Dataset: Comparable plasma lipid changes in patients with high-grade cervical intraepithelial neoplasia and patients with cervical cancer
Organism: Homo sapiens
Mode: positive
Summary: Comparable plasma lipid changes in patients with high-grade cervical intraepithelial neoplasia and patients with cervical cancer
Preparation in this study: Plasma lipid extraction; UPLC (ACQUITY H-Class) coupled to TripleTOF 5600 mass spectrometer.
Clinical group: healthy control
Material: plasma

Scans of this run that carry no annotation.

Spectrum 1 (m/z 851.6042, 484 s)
851.606 : 1.00
851.594 : 0.74
806.575 : 0.25
793.574 : 0.37
793.567 : 0.40
793.555 : 0.66
793.535 : 0.37
793.527 : 0.22
793.507 : 0.11
792.560 : 0.11

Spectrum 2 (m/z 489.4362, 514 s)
489.432 : 0.89
431.390 : 1.00
431.384 : 0.72
431.375 : 0.61
431.363 : 0.22
430.360 : 0.17
59.068 : 0.17
59.057 : 0.05

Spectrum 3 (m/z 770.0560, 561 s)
770.059 : 1.00
770.047 : 0.55
760.596 : 0.32
760.580 : 0.72
760.569 : 0.50
759.583 : 0.64
759.568 : 0.36
758.579 : 0.41
758.567 : 0.68

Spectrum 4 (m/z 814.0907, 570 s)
784.622 : 0.10
784.610 : 0.14
784.590 : 0.27
784.582 : 1.00
784.566 : 0.65
784.550 : 0.24
784.535 : 0.17
782.178 : 0.07
397.110 : 0.03

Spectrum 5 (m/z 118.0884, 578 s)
118.085 : 1.00
101.118 : 0.22
100.118 : 0.14
86.103 : 0.57
86.096 : 0.50
76.099 : 0.07
76.077 : 0.14
76.046 : 0.07
75.100 : 0.07
74.095 : 0.07
72.088 : 0.07
72.081 : 0.22
58.070 : 0.14
58.066 : 0.14

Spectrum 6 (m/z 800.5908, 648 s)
800.596 : 0.97
800.584 : 0.63
760.596 : 0.40
760.580 : 1.00
760.568 : 0.96
760.553 : 0.26

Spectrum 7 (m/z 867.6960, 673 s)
867.701 : 0.43
867.685 : 0.49
810.618 : 0.61
810.602 : 0.89
810.594 : 0.95
810.578 : 1.00
810.557 : 0.22
809.657 : 0.43
809.637 : 0.49
809.620 : 0.27

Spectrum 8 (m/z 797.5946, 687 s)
797.606 : 1.00
797.598 : 1.00
797.586 : 0.97
788.601 : 0.38
786.623 : 0.29
786.611 : 0.53
786.603 : 0.71
786.587 : 0.94
786.575 : 0.60
786.559 : 0.26

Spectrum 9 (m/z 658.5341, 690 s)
658.530 : 1.00
641.503 : 0.19
641.492 : 0.12
623.491 : 0.12
313.272 : 0.19
313.265 : 0.12
311.243 : 0.12
57.081 : 0.06

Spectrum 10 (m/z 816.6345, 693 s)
816.635 : 1.00
776.624 : 0.07
758.602 : 0.09
758.578 : 0.11
184.069 : 0.04

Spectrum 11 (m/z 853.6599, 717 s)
853.670 : 0.83
853.658 : 1.00
795.646 : 0.20
795.615 : 0.62
795.599 : 0.88
795.591 : 0.75
795.579 : 0.42
794.627 : 0.16

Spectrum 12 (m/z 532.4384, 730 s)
532.435 : 0.46
515.431 : 0.32
515.421 : 0.46
515.412 : 1.00
515.405 : 0.71
515.396 : 0.54
515.389 : 0.18
515.383 : 0.18
329.207 : 0.32
143.014 : 0.11

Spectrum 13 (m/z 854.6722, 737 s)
854.683 : 0.93
854.675 : 1.00
854.667 : 0.99
796.640 : 0.55
796.632 : 0.82
796.620 : 0.66
796.612 : 0.63
796.600 : 0.56

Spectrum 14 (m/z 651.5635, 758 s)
651.561 : 1.00
607.893 : 0.04
575.514 : 0.04
548.274 : 0.04
534.036 : 0.04
519.165 : 0.04
487.814 : 0.04
466.342 : 0.04
177.056 : 0.04
59.072 : 0.08
59.062 : 0.24

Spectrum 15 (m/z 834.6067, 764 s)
834.602 : 1.00
257.219 : 0.09

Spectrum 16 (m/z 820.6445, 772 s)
820.653 : 0.96
820.641 : 1.00
762.611 : 0.33
762.599 : 0.79
762.592 : 0.63
762.584 : 0.62
762.576 : 0.30

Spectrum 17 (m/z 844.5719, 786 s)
786.664 : 1.00
786.645 : 0.91
786.637 : 0.50
786.629 : 0.75

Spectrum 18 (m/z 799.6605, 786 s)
799.661 : 0.58
799.653 : 1.00
789.604 : 0.21
788.620 : 0.21
184.075 : 0.05

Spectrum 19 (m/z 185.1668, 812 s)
185.163 : 1.00
167.109 : 0.33
84.085 : 0.51
84.080 : 0.51
58.066 : 0.16

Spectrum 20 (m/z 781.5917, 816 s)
781.601 : 0.64
781.586 : 1.00
126.086 : 0.04

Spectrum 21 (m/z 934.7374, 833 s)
934.747 : 0.88
934.739 : 0.73
934.730 : 1.00
876.722 : 0.19
876.709 : 0.38
876.701 : 0.42
876.684 : 0.80
876.671 : 0.72
876.655 : 0.42
876.646 : 0.56

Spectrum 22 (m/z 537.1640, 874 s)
537.165 : 1.00
537.158 : 0.89
520.133 : 0.13
504.112 : 0.10
504.099 : 0.10
281.048 : 0.08

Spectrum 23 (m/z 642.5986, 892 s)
642.605 : 0.72
642.594 : 1.00
625.570 : 0.20
607.563 : 0.68
607.552 : 0.88
607.545 : 0.64
607.538 : 0.32
341.313 : 0.43
341.306 : 0.52
341.300 : 0.40

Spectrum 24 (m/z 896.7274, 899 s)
896.750 : 0.67
896.741 : 0.63
896.729 : 0.70
896.712 : 1.00
896.703 : 0.54
896.695 : 0.51
896.686 : 0.47
896.678 : 0.45
896.669 : 0.62
896.661 : 0.42
896.653 : 0.48
896.640 : 0.13
896.610 : 0.13
896.581 : 0.13

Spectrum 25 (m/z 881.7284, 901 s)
881.763 : 0.43
881.755 : 0.57
881.742 : 0.75
881.730 : 0.76
881.717 : 0.96
881.705 : 1.00
881.696 : 0.71
881.679 : 0.56
881.671 : 0.22
881.658 : 0.70
881.646 : 0.48
881.633 : 0.34
881.612 : 0.21
881.604 : 0.31

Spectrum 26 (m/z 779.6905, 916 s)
779.694 : 0.86
779.686 : 1.00
762.639 : 0.07
744.638 : 0.07
744.622 : 0.09
744.596 : 0.04
578.518 : 0.07
536.481 : 0.04

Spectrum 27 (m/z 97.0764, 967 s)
97.080 : 0.44
97.079 : 0.52
97.077 : 0.40
97.076 : 1.00
97.074 : 0.60
97.073 : 0.32
70.063 : 0.04
70.047 : 0.04
70.025 : 0.04
56.062 : 0.04
56.057 : 0.08
56.055 : 0.08
56.051 : 0.04
53.053 : 0.04

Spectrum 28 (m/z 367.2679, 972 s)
367.273 : 0.59
367.267 : 0.79
89.114 : 0.34
88.118 : 0.50
88.114 : 1.00
88.110 : 0.60

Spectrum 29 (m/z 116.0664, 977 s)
74.098 : 1.00
72.082 : 0.06

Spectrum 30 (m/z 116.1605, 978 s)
74.098 : 1.00
72.082 : 0.06
